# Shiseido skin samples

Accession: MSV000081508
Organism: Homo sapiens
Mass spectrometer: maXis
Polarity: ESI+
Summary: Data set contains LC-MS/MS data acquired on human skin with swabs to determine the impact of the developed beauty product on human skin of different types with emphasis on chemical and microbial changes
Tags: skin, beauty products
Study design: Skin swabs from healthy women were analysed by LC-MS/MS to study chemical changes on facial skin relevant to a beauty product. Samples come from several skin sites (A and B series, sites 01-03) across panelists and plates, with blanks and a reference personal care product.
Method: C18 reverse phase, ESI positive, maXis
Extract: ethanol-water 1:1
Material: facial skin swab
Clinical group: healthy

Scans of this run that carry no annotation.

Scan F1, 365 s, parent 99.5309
88.0255, 1.000
97.0302, 0.820
89.9368, 0.570

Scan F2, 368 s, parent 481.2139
481.2146, 1.000
419.2657, 0.119
375.2451, 0.084
261.1803, 0.071
402.2614, 0.064
420.2749, 0.063
401.2593, 0.062
227.1988, 0.044
225.1552, 0.042
331.2209, 0.042
259.1641, 0.042
376.2472, 0.037
305.1991, 0.032
189.0517, 0.030
241.1474, 0.029
349.2323, 0.029
133.0850, 0.028
277.1667, 0.026
243.1656, 0.025
279.1822, 0.025
251.0807, 0.024
357.2253, 0.023

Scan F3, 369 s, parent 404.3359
283.2611, 1.000
387.1734, 0.466
369.1640, 0.326
284.2645, 0.196
402.3627, 0.162
370.1699, 0.154
190.9483, 0.136
172.9426, 0.109
402.3907, 0.101
394.1988, 0.083
271.2422, 0.076
387.2630, 0.076
258.9985, 0.075
284.3122, 0.071
303.2728, 0.067
371.2530, 0.063
224.0501, 0.062
331.1829, 0.061
280.8878, 0.056
389.1815, 0.049
358.8877, 0.048
269.1575, 0.046

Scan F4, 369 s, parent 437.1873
437.1893, 1.000
419.1713, 0.958
202.1071, 0.318
383.1489, 0.259
250.9925, 0.232
341.1020, 0.215
375.2503, 0.213
117.0893, 0.211
394.7303, 0.206
397.1331, 0.206
401.1756, 0.204
258.9848, 0.200
420.1905, 0.187
279.1798, 0.181
89.0611, 0.168
409.9952, 0.168
402.1705, 0.162
139.1362, 0.158
227.2046, 0.158
278.0120, 0.152
282.0105, 0.152
410.1865, 0.149

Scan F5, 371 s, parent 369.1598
369.1623, 1.000
367.2445, 0.186
167.0093, 0.128
233.0066, 0.124
207.0539, 0.118
254.1726, 0.117
354.1886, 0.111
351.1491, 0.105
329.1804, 0.100
233.0695, 0.097
278.1546, 0.097
331.8657, 0.097
353.1497, 0.097
212.8714, 0.094
367.2813, 0.092
154.9328, 0.089
334.1529, 0.089
290.2033, 0.076
362.8835, 0.072
298.2638, 0.055
151.0522, 0.033

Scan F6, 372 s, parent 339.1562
339.1612, 1.000
296.2961, 0.747
152.0612, 0.215
142.9366, 0.205
164.0778, 0.160
280.8973, 0.156
232.9312, 0.141
247.2052, 0.138
292.9099, 0.136
268.8734, 0.125
320.0497, 0.112
337.2005, 0.106
337.1063, 0.105
289.8134, 0.092
290.1464, 0.061
165.1275, 0.050
175.1968, 0.039

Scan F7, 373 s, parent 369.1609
369.1600, 1.000
136.9226, 0.501
367.3664, 0.298
351.1470, 0.278
199.1016, 0.270
353.1948, 0.265
109.1106, 0.247
310.2853, 0.247
190.9492, 0.220
362.8853, 0.212
353.8889, 0.209
330.4040, 0.207
367.2800, 0.192
232.9455, 0.180
345.1937, 0.163
344.8737, 0.149
208.9686, 0.145
367.3068, 0.131
172.9395, 0.120
251.1686, 0.120
321.1241, 0.120
333.3662, 0.116

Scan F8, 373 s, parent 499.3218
499.3231, 1.000
497.3149, 0.254
497.8007, 0.231
89.0610, 0.153
309.2846, 0.137
151.0995, 0.128
285.7096, 0.108
432.3011, 0.091
97.0644, 0.089
415.4514, 0.083
212.9917, 0.080
417.0520, 0.079
497.2107, 0.079
381.0349, 0.079
97.1060, 0.078
191.1313, 0.077
177.1052, 0.075
310.2855, 0.073
251.0834, 0.072
149.1187, 0.071
161.1162, 0.070
480.7453, 0.069

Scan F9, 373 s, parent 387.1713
369.1643, 1.000
333.1439, 0.620
226.0786, 0.468
351.1467, 0.444
135.0633, 0.390
227.2043, 0.366
272.1682, 0.353
172.9399, 0.339
191.9658, 0.298
232.9305, 0.298
330.3690, 0.292
152.0617, 0.288
117.0556, 0.278
101.0672, 0.264
286.3197, 0.251
324.8489, 0.251
275.0536, 0.247
99.0447, 0.244
255.2356, 0.244
237.2109, 0.234
208.1278, 0.227
343.2188, 0.227

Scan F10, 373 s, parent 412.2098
132.1012, 1.000
370.8645, 0.580
144.0792, 0.510
248.9387, 0.490
239.1840, 0.428
387.1753, 0.428
225.1328, 0.420
123.0412, 0.381
386.9028, 0.381
410.3028, 0.370
169.0805, 0.366
329.1864, 0.350
275.1214, 0.342
328.1627, 0.339
311.1931, 0.335
161.1155, 0.323
365.2107, 0.315
398.8709, 0.303
172.9387, 0.300
309.2811, 0.300
387.2184, 0.296
197.1561, 0.292

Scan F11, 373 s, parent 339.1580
337.1043, 1.000
339.1577, 0.620
296.2936, 0.523
142.9384, 0.492
251.1637, 0.324
329.8868, 0.321
328.9007, 0.315
317.1821, 0.293
299.8690, 0.268
299.9098, 0.246
175.0258, 0.218
328.8710, 0.215
301.1261, 0.193
337.2411, 0.187
275.1141, 0.181
240.2275, 0.165
300.9081, 0.093

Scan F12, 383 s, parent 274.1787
274.1790, 1.000
238.1522, 0.166
159.1214, 0.099
166.1414, 0.060
157.0872, 0.058
187.0704, 0.056
89.0568, 0.053
239.1443, 0.052
202.1371, 0.051
201.0822, 0.047
237.1075, 0.043
199.0695, 0.041
190.1749, 0.039
272.2558, 0.035
197.1297, 0.033
136.0843, 0.030
266.9442, 0.030
217.0669, 0.022

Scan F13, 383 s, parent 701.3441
605.4243, 1.000
701.3450, 0.759
606.4243, 0.204
281.2462, 0.106
227.2031, 0.105
621.3936, 0.102
177.1132, 0.099
163.1465, 0.088
366.2537, 0.078
607.4408, 0.078
251.0802, 0.075
274.1754, 0.068
376.7110, 0.067
698.9117, 0.063
322.0933, 0.060
636.0963, 0.060
233.0887, 0.059
271.0509, 0.059
228.2014, 0.057
367.1873, 0.057
643.8404, 0.057
574.4424, 0.055

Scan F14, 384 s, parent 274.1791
274.1793, 1.000
238.1492, 0.145
143.0392, 0.088
131.0692, 0.074
201.1135, 0.069
219.0877, 0.062
165.0467, 0.059
259.1217, 0.059
243.1131, 0.053
214.1458, 0.052
159.1182, 0.052
205.0846, 0.050
201.0782, 0.041
217.1404, 0.040
272.2592, 0.036
229.1408, 0.017

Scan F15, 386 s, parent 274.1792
274.1789, 1.000
238.1487, 0.276
202.1224, 0.116
219.1036, 0.063
147.0328, 0.061
210.1193, 0.048
229.1404, 0.048
241.1138, 0.047
140.0748, 0.044
248.0224, 0.043
237.1008, 0.040
98.9917, 0.040
111.1218, 0.037
233.0990, 0.037
235.1678, 0.036
97.1029, 0.036
159.1176, 0.036
272.2589, 0.029
176.9006, 0.024
189.0426, 0.023
205.0692, 0.022
257.1037, 0.022

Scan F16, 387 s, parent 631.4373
631.4381, 1.000
227.2016, 0.280
326.2422, 0.057
377.2190, 0.047
269.2510, 0.045
325.2390, 0.044
629.3601, 0.041
608.8602, 0.037
117.0870, 0.035
89.0606, 0.031
405.3506, 0.031
333.1848, 0.030
233.1744, 0.030
562.8066, 0.029
145.0937, 0.028
626.3759, 0.028
530.3273, 0.026
281.2481, 0.026
177.1115, 0.025
328.2585, 0.024
437.2908, 0.024
277.1092, 0.024

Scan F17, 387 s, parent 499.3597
499.3600, 1.000
497.3380, 0.030
497.2606, 0.016
334.1487, 0.016
497.8049, 0.015
306.8844, 0.015
478.3966, 0.013
89.1124, 0.013
281.2059, 0.011
300.0669, 0.011
263.1653, 0.010
421.2680, 0.010
255.2244, 0.010
497.3744, 0.010
217.0854, 0.010
258.2514, 0.009
89.0589, 0.009
133.0787, 0.009
427.1257, 0.009
363.3039, 0.008
221.1535, 0.008
83.0513, 0.008

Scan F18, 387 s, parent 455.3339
455.3343, 1.000
375.1805, 0.019
410.2195, 0.019
237.2222, 0.018
184.9361, 0.018
322.2210, 0.018
340.8816, 0.017
451.1950, 0.016
452.8223, 0.016
325.2462, 0.015
315.8429, 0.015
255.0941, 0.015
258.1180, 0.014
436.6874, 0.014
303.1814, 0.013
436.3380, 0.013
439.1311, 0.013
161.0694, 0.013
253.2204, 0.013
200.0478, 0.013
239.1495, 0.012
291.2373, 0.012

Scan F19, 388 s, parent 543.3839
543.3870, 1.000
227.2020, 0.132
89.0580, 0.104
520.3013, 0.103
133.0848, 0.099
429.2973, 0.094
509.8198, 0.088
241.2171, 0.076
277.0931, 0.075
135.1009, 0.071
407.8693, 0.061
100.9984, 0.060
340.9283, 0.057
498.4958, 0.057
174.0803, 0.056
102.0199, 0.055
298.6724, 0.054
541.3377, 0.054
241.2479, 0.053
267.8576, 0.053
170.2069, 0.052
429.3597, 0.050

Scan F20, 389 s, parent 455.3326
455.3340, 1.000
133.0857, 0.197
177.1099, 0.186
433.1989, 0.144
195.1304, 0.143
452.3735, 0.137
338.2334, 0.135
369.3995, 0.133
222.9367, 0.129
417.1500, 0.120
453.2175, 0.120
297.2804, 0.119
165.0247, 0.115
111.1200, 0.113
217.0719, 0.110
271.2383, 0.108
415.1818, 0.108
376.2490, 0.107
186.9245, 0.106
247.1029, 0.106
284.8555, 0.104
452.8709, 0.103

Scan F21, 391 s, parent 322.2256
217.1307, 1.000
196.9113, 0.622
303.1753, 0.602
303.1374, 0.552
211.2095, 0.543
254.8792, 0.453
285.2369, 0.448
297.0543, 0.443
131.0035, 0.428
301.1729, 0.408
130.0566, 0.388
123.1155, 0.353
308.1039, 0.353
263.1878, 0.343
286.2524, 0.343
247.2238, 0.324
293.1051, 0.324
304.2638, 0.319
303.2788, 0.313
267.1749, 0.304
312.1208, 0.304
300.1265, 0.279

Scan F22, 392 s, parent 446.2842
446.2866, 1.000
133.0860, 0.325
89.0616, 0.292
443.7673, 0.271
387.1938, 0.207
444.3402, 0.203
213.2165, 0.191
303.1790, 0.159
228.1915, 0.156
179.1213, 0.143
210.1201, 0.133
305.2535, 0.129
127.1463, 0.127
444.2777, 0.123
338.2349, 0.121
147.0466, 0.115
241.1426, 0.112
193.0387, 0.111
107.0853, 0.110
219.1666, 0.110
232.1364, 0.110
287.1851, 0.108

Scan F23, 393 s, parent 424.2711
424.2725, 1.000
239.1506, 0.831
133.0871, 0.746
162.0189, 0.490
421.7681, 0.465
89.0630, 0.414
407.3435, 0.311
331.1844, 0.222
254.0824, 0.190
231.0967, 0.179
240.1568, 0.176
421.2714, 0.167
399.7445, 0.162
165.1682, 0.151
374.7214, 0.144
400.2611, 0.135
408.3376, 0.135
322.3082, 0.126
422.7670, 0.123
195.1242, 0.121
413.7997, 0.121
330.0190, 0.114

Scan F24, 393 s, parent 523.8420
227.2011, 1.000
255.2312, 0.338
498.4865, 0.094
245.1443, 0.081
123.1151, 0.075
322.6532, 0.072
521.2938, 0.071
521.5498, 0.062
228.2041, 0.059
432.7390, 0.059
145.0879, 0.057
360.2368, 0.056
241.2283, 0.054
331.2226, 0.052
520.9606, 0.051
261.1468, 0.051
298.1956, 0.051
405.2892, 0.047
457.2432, 0.047
375.1990, 0.047
489.9944, 0.046
512.0818, 0.046

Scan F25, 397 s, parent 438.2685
438.2704, 1.000
227.2011, 0.623
395.1724, 0.296
435.2612, 0.292
315.2156, 0.260
289.2049, 0.221
413.1833, 0.167
435.7657, 0.166
228.2012, 0.144
231.1260, 0.144
301.2686, 0.133
105.0682, 0.129
259.1583, 0.118
163.1482, 0.112
272.0830, 0.111
332.3917, 0.102
160.0916, 0.101
392.8568, 0.100
95.0863, 0.098
286.2488, 0.098
133.0850, 0.097
404.3495, 0.097

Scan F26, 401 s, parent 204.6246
149.0120, 1.000
167.0232, 0.960
131.0003, 0.392
193.1076, 0.355
121.1024, 0.253
193.1385, 0.228
184.1086, 0.198
119.0016, 0.146
136.1187, 0.145
98.1075, 0.141
135.1129, 0.099
169.1542, 0.070

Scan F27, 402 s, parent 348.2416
311.1892, 1.000
348.2466, 0.491
135.1160, 0.454
329.2090, 0.389
237.2196, 0.377
203.0950, 0.352
223.0513, 0.336
256.1298, 0.312
178.0018, 0.306
174.0818, 0.294
95.0829, 0.269
97.0635, 0.248
139.1133, 0.231
131.0019, 0.227
225.1044, 0.218
224.0498, 0.215
111.1082, 0.213
330.1919, 0.206
281.1701, 0.204
159.0356, 0.194
247.0936, 0.190
329.2760, 0.183

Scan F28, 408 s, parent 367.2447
367.2486, 1.000
201.1493, 0.079
324.3223, 0.077
347.2130, 0.072
236.0450, 0.068
359.0747, 0.049
293.9445, 0.043
106.0850, 0.040
262.2272, 0.038
265.0227, 0.038
365.1573, 0.034
189.0439, 0.033
339.2180, 0.033
352.3276, 0.031
273.1763, 0.024
269.0474, 0.023
365.1350, 0.018
310.9676, 0.014
311.1464, 0.014

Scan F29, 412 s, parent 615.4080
615.4069, 1.000
612.3741, 0.383
612.8798, 0.352
613.3778, 0.277
281.2484, 0.078
613.8806, 0.035
361.1877, 0.020
283.2530, 0.017
571.2960, 0.017
456.3341, 0.017
332.8511, 0.015
406.2301, 0.015
332.8161, 0.014
282.2532, 0.014
399.4556, 0.014
133.0854, 0.014
561.2678, 0.013
427.2115, 0.013
570.4994, 0.013
267.1822, 0.013
612.2700, 0.013
221.1348, 0.012

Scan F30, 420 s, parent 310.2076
310.2097, 1.000
274.1797, 0.562
291.1449, 0.107
202.1231, 0.085
265.1697, 0.070
238.1523, 0.059
237.1002, 0.054
259.1192, 0.046
201.0827, 0.043
300.6815, 0.040
161.0164, 0.038
97.0673, 0.037
219.0891, 0.037
117.0944, 0.035
201.1100, 0.032
292.9290, 0.030
223.1647, 0.027
273.1417, 0.027
175.0967, 0.027
124.9934, 0.026
237.1409, 0.026
165.0416, 0.026

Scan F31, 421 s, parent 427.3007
347.3168, 1.000
133.0878, 0.508
245.9991, 0.217
205.1952, 0.213
425.2560, 0.209
325.2116, 0.191
186.9457, 0.187
89.0571, 0.179
272.1242, 0.159
166.1265, 0.135
349.3258, 0.128
409.3586, 0.118
137.0556, 0.116
153.0905, 0.116
348.3220, 0.116
317.1822, 0.114
272.8934, 0.100
307.1866, 0.090
151.0867, 0.084
295.1809, 0.068
393.2201, 0.046

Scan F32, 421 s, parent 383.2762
383.2762, 1.000
300.3685, 0.211
356.0973, 0.184
345.8782, 0.178
136.1200, 0.149
192.0858, 0.115
381.0340, 0.115
276.8582, 0.098
365.3247, 0.098
355.2168, 0.088
303.2924, 0.087
362.2617, 0.087
333.0778, 0.082
373.0627, 0.062
365.3121, 0.057
328.2227, 0.046
336.9944, 0.039
189.0360, 0.037

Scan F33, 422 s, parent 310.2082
310.2082, 1.000
274.1794, 0.277
277.1296, 0.039
219.0841, 0.038
202.1164, 0.038
238.1537, 0.036
297.1819, 0.035
237.1466, 0.035
255.1301, 0.035
229.1481, 0.034
288.1577, 0.033
259.1221, 0.032
273.1026, 0.029
169.0506, 0.029
291.1474, 0.029
201.1090, 0.026
230.1538, 0.025
292.9062, 0.022
174.0919, 0.021
278.1385, 0.020
271.1241, 0.018
273.1373, 0.017

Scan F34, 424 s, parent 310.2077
310.2090, 1.000
274.1807, 0.540
238.1488, 0.284
277.1289, 0.074
273.1327, 0.059
175.1023, 0.053
166.0951, 0.052
237.1441, 0.050
239.1534, 0.046
202.1266, 0.038
209.1350, 0.037
181.2013, 0.036
244.1528, 0.036
252.1110, 0.035
233.1101, 0.034
223.1099, 0.031
237.0941, 0.031
177.1647, 0.029
259.1203, 0.029
275.2687, 0.029
229.1405, 0.028
295.1436, 0.027

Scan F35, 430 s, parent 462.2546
462.2565, 1.000
444.2448, 0.458
460.3041, 0.350
255.2312, 0.292
283.2631, 0.229
445.2502, 0.131
446.2511, 0.073
256.2389, 0.059
103.0752, 0.046
284.2788, 0.046
406.2960, 0.041
330.1941, 0.035
343.2514, 0.035
324.0785, 0.034
306.0619, 0.034
210.0711, 0.032
221.1441, 0.029
357.3013, 0.029
376.1404, 0.028
177.1178, 0.026
250.0125, 0.026
418.1923, 0.025

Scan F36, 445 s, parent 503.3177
283.2611, 1.000
503.3208, 0.958
240.1095, 0.162
500.3791, 0.146
405.2666, 0.137
500.8168, 0.126
299.2748, 0.105
89.0675, 0.104
429.3196, 0.098
252.9181, 0.097
481.2610, 0.092
239.9332, 0.089
486.8102, 0.086
311.2967, 0.082
500.3030, 0.082
149.9435, 0.079
133.0873, 0.078
177.1079, 0.078
302.9488, 0.076
395.2910, 0.076
463.3353, 0.076
256.0206, 0.073

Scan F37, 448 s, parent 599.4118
599.4089, 1.000
309.2748, 0.195
313.3003, 0.043
512.8022, 0.042
297.2804, 0.041
501.3038, 0.040
596.4149, 0.036
508.2927, 0.035
597.4833, 0.034
514.7783, 0.033
353.3097, 0.032
597.4238, 0.032
307.2388, 0.031
497.2838, 0.031
597.1823, 0.029
435.8007, 0.029
116.0810, 0.028
309.3307, 0.027
164.1424, 0.027
337.2044, 0.027
189.0428, 0.026
234.1784, 0.026

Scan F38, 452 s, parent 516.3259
309.2771, 1.000
513.3794, 0.751
516.3224, 0.543
227.1006, 0.403
481.3283, 0.386
493.7094, 0.335
513.3406, 0.335
219.1301, 0.302
254.9097, 0.269
506.2864, 0.255
505.2885, 0.245
303.1439, 0.235
496.3830, 0.232
513.8220, 0.215
501.2903, 0.205
422.9840, 0.158
310.2743, 0.151
469.0763, 0.134
514.3575, 0.134
295.2568, 0.107
514.3278, 0.107
497.3123, 0.104

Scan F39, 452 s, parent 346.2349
346.2339, 1.000
310.2042, 0.491
269.2437, 0.229
238.1549, 0.180
202.1191, 0.166
237.1485, 0.160
229.1429, 0.146
199.0682, 0.135
201.0801, 0.116
209.1259, 0.093
189.1207, 0.092
303.9314, 0.089
106.0844, 0.087
184.1974, 0.087
303.1881, 0.081
166.0875, 0.080
175.0987, 0.078
310.7084, 0.074
187.0605, 0.072
200.1591, 0.065
237.1019, 0.065
259.1362, 0.065

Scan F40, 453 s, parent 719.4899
719.4907, 1.000
254.1338, 0.029
703.9207, 0.028
167.1048, 0.027
157.1257, 0.027
715.4623, 0.025
259.1518, 0.025
543.3816, 0.025
309.2828, 0.024
435.2181, 0.024
265.2501, 0.024
717.4821, 0.023
475.7503, 0.023
115.0817, 0.022
711.1196, 0.022
234.1854, 0.021
89.0581, 0.021
374.1168, 0.019
433.3166, 0.018
676.9794, 0.018
329.1476, 0.017
392.1841, 0.017

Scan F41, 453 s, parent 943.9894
943.9914, 1.000
291.2173, 0.132
675.4989, 0.129
940.6258, 0.096
450.2863, 0.092
483.9676, 0.092
925.0619, 0.091
247.1394, 0.085
660.9301, 0.082
511.2234, 0.079
302.6924, 0.073
628.1923, 0.071
325.2707, 0.070
808.5778, 0.070
311.1729, 0.061
740.8771, 0.061
598.7532, 0.059
366.2722, 0.058
941.3839, 0.056
643.2235, 0.055
732.3769, 0.054
939.6180, 0.054

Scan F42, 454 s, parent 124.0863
124.0872, 1.000
124.1162, 0.202
124.2559, 0.036
124.2100, 0.033

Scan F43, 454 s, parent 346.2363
346.2367, 1.000
310.2089, 0.442
238.1627, 0.156
237.1005, 0.155
182.1100, 0.145
310.7088, 0.131
265.1771, 0.129
331.1753, 0.090
274.1858, 0.089
301.2029, 0.085
201.1229, 0.083
343.1756, 0.082
202.1116, 0.081
291.1435, 0.076
201.0768, 0.068
165.0474, 0.068
239.1528, 0.067
309.1562, 0.064
238.1346, 0.062
311.2889, 0.062
229.1443, 0.055
273.1495, 0.053

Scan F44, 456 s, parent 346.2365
346.2384, 1.000
310.2110, 0.262
269.2496, 0.162
245.1583, 0.128
291.1448, 0.120
219.0914, 0.113
202.1199, 0.101
310.7182, 0.093
237.1432, 0.074
301.2040, 0.055
270.2538, 0.054
229.1489, 0.053
273.1704, 0.053
81.0694, 0.050
211.2041, 0.044
172.0920, 0.041
193.1125, 0.040
311.2024, 0.039
200.0646, 0.038
274.1786, 0.037
333.1845, 0.035
217.1245, 0.033

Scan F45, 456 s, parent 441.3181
441.3188, 1.000
439.3279, 0.321
396.7614, 0.284
99.1166, 0.260
400.7454, 0.212
147.0420, 0.200
327.2636, 0.195
138.9019, 0.186
411.3178, 0.154
255.2108, 0.152
313.3241, 0.149
424.9727, 0.133
406.2234, 0.101
318.1191, 0.092
415.1865, 0.060
426.0794, 0.043

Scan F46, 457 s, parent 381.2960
381.2931, 1.000
83.0846, 0.112
109.1008, 0.090
379.3138, 0.073
229.2022, 0.069
379.4312, 0.063
252.0738, 0.057
358.8195, 0.056
361.1864, 0.042

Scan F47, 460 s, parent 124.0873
124.0879, 1.000
107.0572, 0.063

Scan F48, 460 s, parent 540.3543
540.3516, 1.000
177.1150, 0.243
507.4957, 0.201
537.8671, 0.201
538.3777, 0.152
369.2786, 0.149
537.0164, 0.145
383.2714, 0.129
297.2693, 0.126
306.2125, 0.124
234.2329, 0.120
313.3079, 0.117
133.0866, 0.113
243.9521, 0.110
311.2825, 0.108
525.2840, 0.100
309.1941, 0.098
125.1331, 0.095
355.0654, 0.091
497.1725, 0.088
289.1774, 0.082
255.2417, 0.076

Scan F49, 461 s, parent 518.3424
518.3435, 1.000
516.3495, 0.205
309.2860, 0.187
255.1402, 0.158
283.2619, 0.146
395.2392, 0.139
99.1268, 0.131
97.1060, 0.118
103.0720, 0.110
456.7617, 0.089
375.2427, 0.088
85.0992, 0.086
336.2950, 0.086
277.0950, 0.083
367.2857, 0.083
515.3459, 0.083
147.1022, 0.079
284.2706, 0.073
433.0813, 0.072
511.1740, 0.066
379.2461, 0.063
385.1292, 0.062

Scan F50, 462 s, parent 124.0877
124.0863, 1.000
93.9558, 0.030

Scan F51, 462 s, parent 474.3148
474.3148, 1.000
351.1949, 0.072
221.1390, 0.058
133.0889, 0.051
85.1025, 0.050
472.3559, 0.048
393.1871, 0.046
197.0874, 0.041
471.3002, 0.039
438.2405, 0.038
97.1010, 0.037
155.1809, 0.037
217.0316, 0.035
471.8152, 0.034
331.1798, 0.031
472.3156, 0.030
454.3550, 0.029
225.2604, 0.028
379.2036, 0.027
376.0150, 0.026
399.8705, 0.025
456.9632, 0.024

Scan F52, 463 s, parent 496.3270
496.3257, 1.000
493.3705, 0.216
493.3235, 0.214
241.1385, 0.209
398.2162, 0.202
89.0638, 0.200
276.9845, 0.200
159.1026, 0.198
144.0706, 0.189
326.2735, 0.175
357.0906, 0.171
475.2620, 0.153
418.1923, 0.144
281.2058, 0.139
193.1078, 0.133
494.5832, 0.130
481.2545, 0.124
493.2406, 0.115
494.4180, 0.101
232.2407, 0.058

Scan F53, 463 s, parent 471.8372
351.2057, 1.000
133.0854, 0.542
469.3604, 0.425
89.0583, 0.344
311.3027, 0.318
177.1134, 0.260
135.0913, 0.257
289.1630, 0.254
297.2163, 0.242
188.1026, 0.239
141.1706, 0.237
393.2018, 0.216
463.3281, 0.211
194.1148, 0.206
309.1991, 0.186
225.2535, 0.181
238.0939, 0.173
351.7087, 0.171
85.0990, 0.165
435.2303, 0.165
352.1912, 0.163
357.2275, 0.160

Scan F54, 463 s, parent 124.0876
124.0881, 1.000
105.9609, 0.096

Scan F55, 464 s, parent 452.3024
452.2998, 1.000
339.2216, 0.195
86.1034, 0.123
437.2379, 0.123
271.2271, 0.121
327.2242, 0.112
449.3274, 0.111
203.1730, 0.102
127.1458, 0.094
191.1739, 0.094
450.1886, 0.091
213.0137, 0.089
161.0496, 0.084
450.2602, 0.081
221.1304, 0.075
393.2167, 0.074
215.1814, 0.070
340.2278, 0.070
397.2503, 0.068
421.2438, 0.058
133.0855, 0.057
261.1848, 0.056

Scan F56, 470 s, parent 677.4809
677.4725, 1.000
675.5072, 0.725
645.4496, 0.668
603.4396, 0.582
585.4329, 0.285
646.4588, 0.253
604.4393, 0.133
277.1435, 0.102
647.4515, 0.102
649.4136, 0.095
650.4245, 0.087
511.9974, 0.086
255.1590, 0.084
283.2635, 0.082
551.2974, 0.075
172.0723, 0.073
233.0709, 0.071
167.1075, 0.070
674.4708, 0.068
117.0868, 0.067
529.3915, 0.063
150.0650, 0.061

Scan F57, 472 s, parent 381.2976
127.1112, 1.000
184.8868, 0.834
362.7619, 0.798
374.8361, 0.798
173.1180, 0.786
353.1857, 0.786
291.7668, 0.715
321.3158, 0.715
365.3229, 0.667
345.3640, 0.655
80.9453, 0.643
212.8895, 0.619
303.7936, 0.488
212.9117, 0.381
274.9518, 0.357
201.0307, 0.310
364.0583, 0.274

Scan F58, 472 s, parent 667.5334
145.1225, 1.000
311.2918, 0.905
217.1788, 0.784
289.2369, 0.594
163.1309, 0.463
667.5391, 0.426
307.2509, 0.330
433.3509, 0.328
146.1263, 0.175
361.2976, 0.171
218.1856, 0.154
434.3465, 0.142
109.0993, 0.132
308.2513, 0.130
379.3031, 0.118
601.4208, 0.113
177.1126, 0.110
290.2414, 0.094
312.2965, 0.094
133.0871, 0.093
101.0960, 0.084
664.4943, 0.079

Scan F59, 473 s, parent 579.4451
311.2937, 1.000
312.2987, 0.181
579.4421, 0.181
473.3828, 0.068
189.1097, 0.048
133.0836, 0.046
429.3592, 0.041
313.3000, 0.037
576.4655, 0.031
331.1742, 0.030

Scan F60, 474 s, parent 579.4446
311.2945, 1.000
312.2956, 0.247
579.4410, 0.107
133.0867, 0.070
145.0845, 0.067
355.3280, 0.059
429.3584, 0.057
572.3755, 0.053
313.3075, 0.047
572.5149, 0.038
429.3889, 0.034

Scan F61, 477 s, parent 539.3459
539.3491, 1.000
311.2964, 0.745
312.2974, 0.242
386.2329, 0.143
537.5456, 0.143
507.5401, 0.125
452.2083, 0.119
536.9761, 0.113
147.1108, 0.109
177.1145, 0.107
384.2842, 0.092
481.9972, 0.089
377.2201, 0.084
188.0392, 0.080
438.3180, 0.080
349.1876, 0.079
267.2794, 0.071
474.7612, 0.067
355.3193, 0.064
424.8150, 0.058
363.2533, 0.046
513.2005, 0.037

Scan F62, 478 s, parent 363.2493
363.2480, 1.000
361.2657, 0.108
251.1206, 0.074
80.9469, 0.064
346.0069, 0.061
296.1747, 0.054
321.1041, 0.053
139.0065, 0.042
301.1719, 0.039
255.1235, 0.022

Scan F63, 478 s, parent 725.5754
203.1678, 1.000
131.1048, 0.598
725.5742, 0.443
143.1108, 0.425
347.2745, 0.402
289.2392, 0.352
419.3388, 0.329
491.3979, 0.323
217.1780, 0.282
361.2897, 0.279
309.2755, 0.261
275.2164, 0.250
276.2438, 0.195
221.1941, 0.188
365.2985, 0.186
101.0967, 0.182
103.0744, 0.182
361.8799, 0.182
157.1331, 0.180
294.2374, 0.177
516.0899, 0.170
544.7289, 0.161
